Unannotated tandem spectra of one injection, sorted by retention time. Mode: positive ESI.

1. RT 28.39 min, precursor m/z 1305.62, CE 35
  815.42 | 91
  833.34 | 439
  834.35 | 210
  851.33 | 57
  905.34 | 53
  944.36 | 75
  962.34 | 97
  963.44 | 47
  980.30 | 987
  981.41 | 494
  995.25 | 100
  996.28 | 47
  1013.23 | 58
  1142.36 | 999
  1143.35 | 437

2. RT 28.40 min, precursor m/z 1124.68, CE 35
  995.56 | 67
  1065.80 | 199
  1066.64 | 999
  1105.81 | 43
  1106.61 | 252

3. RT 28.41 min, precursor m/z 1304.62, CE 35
  815.35 | 72
  833.36 | 492
  905.46 | 55
  944.30 | 65
  962.42 | 97
  980.29 | 999
  995.26 | 85
  1142.28 | 857

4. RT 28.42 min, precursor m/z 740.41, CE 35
  275.26 | 153
  349.32 | 759
  371.10 | 157
  381.28 | 300
  398.12 | 98
  398.99 | 103
  511.04 | 320
  528.51 | 110
  541.34 | 224
  542.15 | 186
  543.28 | 540
  560.31 | 113
  578.02 | 82
  598.74 | 84
  628.65 | 101
  659.07 | 129
  673.27 | 233
  676.53 | 153
  677.27 | 109
  690.74 | 422
  695.41 | 102
  704.61 | 450
  705.34 | 999
  708.18 | 117
  718.33 | 101
  721.35 | 122
  722.14 | 237
  731.54 | 135

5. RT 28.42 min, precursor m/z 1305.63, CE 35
  655.61 | 42
  797.31 | 51
  798.38 | 52
  815.35 | 104
  816.37 | 58
  833.37 | 509
  834.38 | 416
  852.18 | 40
  863.34 | 40
  905.43 | 49
  906.31 | 52
  944.28 | 83
  945.31 | 71
  962.31 | 87
  963.33 | 114
  980.37 | 999
  981.41 | 903
  995.38 | 115
  996.37 | 83
  1013.19 | 50
  1142.27 | 783
  1143.39 | 862

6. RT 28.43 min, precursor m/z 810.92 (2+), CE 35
  456.12 | 41
  538.13 | 41
  666.07 | 274
  679.96 | 882
  680.90 | 94
  722.33 | 116
  722.94 | 138
  727.64 | 146
  736.31 | 999
  736.94 | 809
  788.00 | 329
  788.88 | 42
  792.88 | 61
  793.57 | 105
  801.39 | 50
  994.37 | 77
  1065.47 | 121
  1066.49 | 63
  1164.59 | 232
  1165.49 | 132
  1221.58 | 102
  1222.50 | 93

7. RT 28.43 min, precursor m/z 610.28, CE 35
  195.11 | 139
  236.14 | 68
  365.22 | 112
  366.31 | 50
  368.20 | 97
  397.19 | 927
  398.24 | 254
  436.09 | 143
  448.19 | 999
  449.20 | 241
  577.17 | 206
  578.18 | 89

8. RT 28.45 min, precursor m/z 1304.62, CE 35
  815.44 | 98
  833.39 | 558
  944.43 | 79
  962.35 | 84
  980.32 | 999
  995.33 | 173
  1124.46 | 57
  1142.32 | 834

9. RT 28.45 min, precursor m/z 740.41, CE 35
  349.30 | 386
  367.24 | 88
  381.40 | 280
  510.90 | 130
  541.39 | 74
  542.31 | 137
  543.27 | 453
  559.86 | 78
  560.97 | 65
  564.17 | 62
  578.03 | 203
  594.30 | 68
  598.36 | 82
  610.51 | 81
  614.86 | 63
  627.53 | 59
  654.22 | 54
  658.15 | 64
  658.99 | 145
  672.78 | 70
  673.40 | 65
  684.47 | 55
  690.76 | 271
  694.05 | 81
  696.10 | 124
  705.11 | 999
  708.30 | 70
  721.89 | 90

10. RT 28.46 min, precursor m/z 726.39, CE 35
  211.26 | 303
  269.13 | 319
  351.20 | 207
  431.31 | 198
  459.23 | 409
  464.55 | 181
  467.30 | 284
  484.89 | 503
  509.19 | 245
  513.80 | 214
  515.35 | 427
  548.38 | 999
  554.29 | 197
  564.04 | 343
  565.21 | 919
  598.37 | 199
  602.34 | 232
  642.37 | 289
  648.34 | 181
  680.46 | 239
  681.17 | 211
  682.43 | 345
  690.33 | 198
  698.09 | 463
  699.41 | 267
  707.39 | 313
  708.34 | 186
  709.46 | 358

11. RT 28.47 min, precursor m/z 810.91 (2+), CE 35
  308.11 | 52
  538.12 | 41
  666.01 | 261
  679.97 | 896
  680.95 | 52
  722.58 | 233
  727.63 | 105
  736.31 | 999
  736.92 | 905
  788.02 | 333
  788.94 | 44
  792.87 | 65
  793.62 | 104
  801.49 | 77
  994.40 | 71
  1065.39 | 148
  1066.45 | 53
  1164.46 | 327
  1165.53 | 158
  1221.49 | 101
  1222.48 | 82

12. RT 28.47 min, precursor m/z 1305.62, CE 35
  816.30 | 107
  833.39 | 224
  834.47 | 492
  906.49 | 63
  945.34 | 81
  962.45 | 43
  963.42 | 67
  980.25 | 423
  981.32 | 999
  995.26 | 49
  996.31 | 100
  1125.31 | 60
  1142.42 | 376
  1143.31 | 882
  1158.17 | 41

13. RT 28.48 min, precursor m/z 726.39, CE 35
  269.24 | 999
  275.31 | 285
  301.28 | 295
  303.05 | 400
  349.18 | 317
  367.32 | 708
  381.30 | 318
  400.36 | 438
  413.46 | 513
  418.18 | 230
  439.30 | 227
  460.21 | 585
  479.20 | 480
  481.08 | 327
  510.79 | 225
  520.80 | 288
  549.33 | 320
  565.21 | 232
  593.71 | 268
  605.20 | 374
  608.28 | 262
  635.38 | 282
  642.61 | 295
  644.34 | 279
  648.03 | 222
  707.75 | 397
  708.60 | 252
  712.41 | 218

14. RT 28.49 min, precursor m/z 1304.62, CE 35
  815.47 | 106
  833.47 | 495
  944.27 | 95
  962.35 | 72
  980.29 | 999
  995.21 | 131
  1013.53 | 50
  1142.30 | 843

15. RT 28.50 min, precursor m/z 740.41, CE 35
  349.40 | 414
  377.23 | 98
  381.28 | 224
  439.15 | 129
  464.65 | 115
  511.16 | 265
  542.56 | 223
  543.27 | 175
  560.65 | 180
  568.22 | 292
  578.10 | 144
  617.66 | 163
  626.60 | 187
  628.73 | 171
  636.23 | 95
  654.30 | 190
  661.37 | 140
  670.63 | 100
  677.14 | 101
  687.03 | 223
  690.67 | 272
  694.18 | 145
  704.80 | 999
  705.55 | 118
  708.25 | 125
  718.04 | 206
  722.17 | 206
  723.01 | 120

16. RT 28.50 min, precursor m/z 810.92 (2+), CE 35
  439.21 | 43
  666.02 | 221
  679.98 | 891
  681.02 | 84
  722.34 | 116
  723.00 | 108
  727.51 | 48
  728.40 | 41
  736.32 | 999
  736.94 | 815
  788.02 | 284
  793.09 | 110
  793.95 | 49
  801.53 | 46
  994.42 | 69
  995.49 | 48
  1065.48 | 105
  1066.46 | 75
  1164.52 | 302
  1165.60 | 174
  1221.56 | 131
  1222.58 | 87

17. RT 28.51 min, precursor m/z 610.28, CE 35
  195.16 | 149
  236.24 | 82
  365.17 | 110
  366.14 | 50
  368.10 | 98
  397.23 | 960
  398.23 | 236
  436.11 | 138
  448.21 | 999
  449.19 | 210
  577.22 | 228
  578.18 | 76

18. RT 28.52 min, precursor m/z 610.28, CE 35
  195.10 | 139
  236.19 | 73
  365.12 | 118
  366.25 | 49
  368.15 | 113
  397.17 | 984
  398.21 | 290
  436.10 | 125
  448.12 | 999
  449.22 | 270
  577.22 | 241
  578.29 | 83

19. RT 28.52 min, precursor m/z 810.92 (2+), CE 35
  666.11 | 159
  680.04 | 605
  680.92 | 48
  722.57 | 169
  727.72 | 49
  736.52 | 999
  737.33 | 90
  787.74 | 106
  788.58 | 119
  793.00 | 74
  793.99 | 45
  1065.49 | 82
  1164.46 | 177
  1165.45 | 120
  1221.55 | 55
  1222.61 | 45

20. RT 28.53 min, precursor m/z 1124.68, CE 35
  994.60 | 51
  995.69 | 69
  1065.58 | 495
  1066.59 | 999
  1105.59 | 110
  1106.60 | 247

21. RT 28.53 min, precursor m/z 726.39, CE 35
  268.67 | 533
  269.29 | 307
  335.92 | 295
  349.38 | 649
  351.41 | 295
  377.32 | 217
  391.42 | 297
  458.30 | 182
  475.13 | 282
  515.47 | 165
  532.08 | 242
  538.31 | 230
  540.94 | 165
  548.61 | 707
  549.78 | 276
  565.20 | 253
  577.97 | 450
  605.50 | 177
  614.50 | 271
  637.73 | 173
  644.45 | 394
  645.85 | 296
  661.45 | 153
  664.49 | 153
  682.43 | 215
  694.50 | 497
  708.37 | 999
  709.57 | 617

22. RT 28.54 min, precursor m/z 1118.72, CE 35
  484.01 | 150
  629.41 | 295
  652.17 | 153
  696.08 | 86
  776.52 | 149
  791.32 | 487
  794.48 | 505
  808.47 | 108
  826.36 | 73
  827.26 | 98
  830.00 | 88
  856.93 | 95
  874.42 | 129
  884.35 | 251
  920.46 | 100
  928.74 | 53
  935.10 | 69
  954.73 | 60
  955.89 | 466
  956.56 | 999
  966.53 | 119
  998.65 | 248
  1005.42 | 72
  1054.30 | 122
  1073.85 | 109
  1086.62 | 197
  1091.39 | 101
  1100.18 | 89

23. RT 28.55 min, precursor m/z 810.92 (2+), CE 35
  666.02 | 155
  679.78 | 353
  680.43 | 226
  722.59 | 160
  736.55 | 999
  737.44 | 61
  788.02 | 196
  793.23 | 86
  1065.50 | 79
  1164.52 | 177
  1165.60 | 89
  1221.51 | 71
  1222.54 | 43

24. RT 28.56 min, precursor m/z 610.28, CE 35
  195.06 | 150
  236.19 | 58
  365.22 | 111
  366.28 | 57
  368.16 | 120
  397.20 | 969
  398.18 | 297
  436.13 | 158
  448.16 | 999
  449.21 | 313
  577.20 | 220
  578.26 | 116
  592.21 | 42

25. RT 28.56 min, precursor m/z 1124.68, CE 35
  995.65 | 70
  1038.45 | 46
  1065.79 | 178
  1066.60 | 999
  1096.65 | 41
  1106.62 | 273

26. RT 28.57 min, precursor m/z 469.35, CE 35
  177.13 | 140
  197.23 | 86
  279.86 | 97
  330.06 | 180
  341.58 | 94
  382.55 | 91
  397.36 | 86
  410.36 | 125
  414.49 | 224
  420.45 | 104
  423.17 | 999
  424.56 | 144
  425.33 | 256
  426.27 | 122
  427.27 | 225
  432.64 | 129
  433.25 | 142
  437.58 | 159
  440.54 | 82
  442.12 | 314
  450.76 | 361
  451.60 | 416
  452.26 | 124
  454.31 | 283
  455.19 | 704
  459.95 | 303
  460.80 | 305
  469.10 | 383

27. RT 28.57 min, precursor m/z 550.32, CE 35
  181.25 | 801
  184.16 | 835
  222.19 | 631
  321.30 | 269
  335.12 | 391
  338.37 | 375
  353.11 | 329
  361.24 | 771
  381.23 | 273
  389.11 | 642
  401.24 | 378
  437.47 | 873
  445.33 | 460
  463.32 | 287
  465.09 | 504
  467.13 | 387
  483.54 | 376
  487.08 | 256
  500.36 | 899
  506.28 | 280
  507.34 | 925
  508.32 | 858
  515.07 | 828
  518.19 | 332
  522.36 | 742
  531.76 | 795
  532.45 | 999
  533.27 | 896

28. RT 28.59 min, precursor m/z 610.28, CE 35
  195.11 | 144
  236.23 | 63
  365.17 | 129
  366.17 | 50
  368.09 | 111
  397.19 | 999
  398.22 | 231
  436.11 | 120
  448.14 | 968
  449.20 | 243
  577.19 | 215
  578.25 | 81

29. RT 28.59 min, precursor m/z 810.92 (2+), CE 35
  439.22 | 41
  666.11 | 210
  679.78 | 502
  680.41 | 397
  722.41 | 105
  723.08 | 137
  727.51 | 84
  736.31 | 999
  736.93 | 817
  788.07 | 356
  792.74 | 49
  793.51 | 103
  801.51 | 68
  994.35 | 59
  1065.43 | 144
  1066.52 | 51
  1164.50 | 312
  1165.56 | 155
  1221.48 | 95
  1222.61 | 59

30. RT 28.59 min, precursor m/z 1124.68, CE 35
  994.55 | 46
  995.58 | 81
  1038.64 | 42
  1065.64 | 491
  1066.62 | 999
  1105.58 | 109
  1106.60 | 252

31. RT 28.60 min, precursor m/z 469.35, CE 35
  216.00 | 98
  276.25 | 214
  283.26 | 145
  285.03 | 145
  329.47 | 185
  335.08 | 125
  351.76 | 105
  353.34 | 107
  377.14 | 270
  378.19 | 159
  384.09 | 183
  388.31 | 123
  405.34 | 154
  411.99 | 149
  413.42 | 271
  414.67 | 127
  423.07 | 999
  424.16 | 133
  426.26 | 179
  427.19 | 118
  433.02 | 243
  437.62 | 211
  441.06 | 369
  442.38 | 344
  451.04 | 818
  452.12 | 427
  455.36 | 465
  460.52 | 158

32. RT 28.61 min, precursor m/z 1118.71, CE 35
  548.30 | 55
  631.27 | 58
  689.23 | 67
  696.19 | 45
  773.47 | 43
  790.37 | 51
  807.29 | 88
  808.52 | 265
  809.36 | 630
  827.60 | 46
  881.27 | 106
  919.68 | 44
  938.34 | 114
  955.43 | 193
  956.31 | 999
  970.58 | 80
  971.40 | 288
  989.12 | 63
  1034.36 | 72
  1043.46 | 89
  1100.29 | 101

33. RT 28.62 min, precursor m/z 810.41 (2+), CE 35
  666.02 | 198
  679.77 | 577
  680.44 | 459
  722.56 | 227
  727.63 | 81
  736.27 | 999
  736.95 | 836
  788.04 | 307
  793.14 | 145
  793.90 | 59
  801.66 | 55
  994.34 | 70
  1065.45 | 123
  1066.48 | 57
  1164.51 | 298
  1165.58 | 150
  1221.53 | 126
  1222.46 | 66

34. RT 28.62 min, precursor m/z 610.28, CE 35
  195.20 | 135
  236.14 | 74
  365.13 | 106
  366.22 | 41
  368.14 | 104
  397.21 | 939
  398.21 | 255
  436.11 | 144
  448.19 | 999
  449.18 | 231
  577.16 | 216
  578.22 | 89

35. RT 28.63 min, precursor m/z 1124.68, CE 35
  994.53 | 56
  995.58 | 74
  1038.58 | 42
  1065.54 | 665
  1066.58 | 999
  1105.59 | 166
  1106.61 | 246

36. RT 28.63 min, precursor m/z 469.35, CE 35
  197.03 | 219
  231.15 | 143
  243.06 | 236
  283.34 | 248
  303.20 | 134
  307.24 | 286
  309.06 | 394
  329.13 | 140
  342.85 | 227
  381.12 | 126
  381.97 | 160
  384.05 | 462
  387.44 | 123
  397.40 | 140
  402.08 | 214
  406.45 | 403
  407.53 | 293
  412.06 | 193
  414.81 | 150
  423.16 | 420
  425.42 | 267
  431.18 | 325
  433.09 | 291
  441.46 | 284
  451.16 | 999
  452.05 | 254
  455.08 | 178
  460.36 | 497

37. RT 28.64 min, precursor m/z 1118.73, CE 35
  773.32 | 49
  791.33 | 148
  807.43 | 141
  808.69 | 322
  809.44 | 443
  811.39 | 76
  845.53 | 51
  919.31 | 43
  920.38 | 140
  938.49 | 142
  954.11 | 44
  955.47 | 247
  956.35 | 999
  971.29 | 187
  989.40 | 119
  1043.46 | 78
  1086.17 | 40
  1100.33 | 149

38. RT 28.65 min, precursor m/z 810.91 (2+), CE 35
  666.01 | 214
  679.74 | 450
  680.46 | 370
  722.34 | 113
  723.05 | 131
  727.58 | 79
  736.31 | 999
  736.93 | 771
  787.87 | 193
  788.62 | 127
  793.25 | 169
  994.32 | 69
  1065.42 | 106
  1066.44 | 66
  1164.47 | 284
  1165.51 | 175
  1221.51 | 94
  1222.60 | 81

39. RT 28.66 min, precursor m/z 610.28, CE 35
  195.13 | 128
  236.15 | 63
  365.15 | 115
  366.15 | 42
  368.16 | 100
  397.24 | 950
  398.23 | 241
  436.10 | 144
  448.20 | 999
  449.27 | 228
  577.23 | 217
  578.21 | 98

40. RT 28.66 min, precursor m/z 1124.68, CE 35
  995.63 | 76
  1038.61 | 40
  1065.58 | 374
  1066.58 | 999
  1096.62 | 44
  1105.59 | 80
  1106.58 | 258

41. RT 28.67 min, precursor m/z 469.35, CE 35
  196.50 | 150
  276.83 | 215
  285.04 | 118
  311.56 | 124
  315.09 | 161
  320.93 | 137
  336.18 | 189
  352.13 | 235
  352.95 | 136
  362.26 | 148
  364.92 | 151
  382.06 | 289
  385.14 | 261
  386.14 | 380
  387.88 | 241
  405.83 | 447
  409.98 | 342
  423.20 | 999
  424.42 | 143
  425.31 | 686
  433.54 | 319
  437.29 | 232
  442.16 | 331
  450.99 | 397
  452.34 | 373
  455.17 | 168
  459.46 | 360
  460.85 | 377

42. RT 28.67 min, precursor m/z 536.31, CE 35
  219.09 | 143
  227.29 | 208
  277.95 | 207
  324.19 | 123
  340.08 | 238
  346.31 | 133
  349.19 | 242
  354.04 | 149
  367.05 | 192
  372.12 | 370
  373.27 | 904
  390.29 | 366
  399.20 | 220
  407.17 | 279
  413.26 | 193
  446.03 | 536
  449.28 | 243
  455.55 | 407
  477.79 | 643
  492.40 | 999
  493.28 | 426
  494.25 | 242
  499.57 | 165
  500.25 | 780
  518.27 | 516
  519.01 | 489
  521.88 | 249
  536.48 | 137

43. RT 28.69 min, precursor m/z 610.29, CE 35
  195.17 | 114
  236.14 | 79
  365.17 | 120
  366.19 | 46
  368.18 | 110
  397.22 | 899
  398.33 | 234
  436.09 | 136
  448.20 | 999
  449.20 | 213
  577.20 | 195
  578.15 | 95

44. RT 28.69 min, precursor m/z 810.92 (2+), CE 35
  665.96 | 167
  679.99 | 610
  680.87 | 83
  722.31 | 58
  723.05 | 88
  727.63 | 65
  736.51 | 999
  737.34 | 114
  787.73 | 135
  788.37 | 55
  793.11 | 75
  794.04 | 41
  1065.46 | 70
  1164.50 | 197
  1165.50 | 102
  1221.47 | 83
  1222.50 | 55

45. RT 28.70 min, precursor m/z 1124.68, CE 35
  995.63 | 61
  1038.68 | 44
  1065.58 | 455
  1066.58 | 999
  1105.59 | 99
  1106.59 | 239

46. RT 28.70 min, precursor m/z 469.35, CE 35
  145.22 | 66
  301.53 | 107
  307.32 | 393
  336.02 | 90
  349.20 | 133
  352.37 | 67
  354.37 | 90
  364.18 | 272
  372.05 | 116
  380.32 | 178
  382.11 | 148
  384.46 | 86
  385.22 | 112
  389.18 | 96
  399.17 | 184
  401.44 | 162
  423.16 | 424
  424.90 | 502
  427.59 | 122
  437.72 | 90
  440.24 | 155
  442.28 | 245
  450.24 | 68
  451.20 | 999
  452.24 | 725
  453.77 | 89
  457.60 | 143
  460.21 | 308

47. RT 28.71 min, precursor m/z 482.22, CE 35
  230.97 | 204
  317.02 | 225
  334.89 | 999

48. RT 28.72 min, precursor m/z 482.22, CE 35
  231.06 | 231
  316.95 | 222
  334.89 | 999

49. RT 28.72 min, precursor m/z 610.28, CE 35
  195.16 | 159
  236.15 | 77
  365.15 | 102
  366.23 | 54
  368.18 | 109
  397.21 | 943
  398.24 | 273
  436.08 | 130
  448.19 | 999
  449.28 | 248
  577.22 | 207
  578.22 | 93

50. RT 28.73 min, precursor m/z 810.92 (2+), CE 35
  439.06 | 44
  665.99 | 238
  679.79 | 524
  680.43 | 371
  722.39 | 228
  723.11 | 107
  727.78 | 109
  736.30 | 999
  736.94 | 777
  788.00 | 267
  793.19 | 111
  793.90 | 60
  801.64 | 57
  994.29 | 81
  1065.48 | 147
  1066.44 | 72
  1164.52 | 284
  1165.58 | 165
  1221.47 | 99
  1222.58 | 73

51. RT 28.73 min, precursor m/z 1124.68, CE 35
  994.67 | 44
  995.71 | 68
  1065.56 | 356
  1066.58 | 999
  1105.64 | 98
  1106.60 | 253

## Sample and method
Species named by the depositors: Arabidopsis thaliana
Mass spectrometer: LTQ-FT (Thermo Fisher Scientific)
This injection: organism: Arabidopsis thaliana; tissue: leaf; genotype: wild-type; isolate: KDRI2022_SE20_AT0001
Study: Arabidopsis thaliana leaf metabolite analysis for a software test
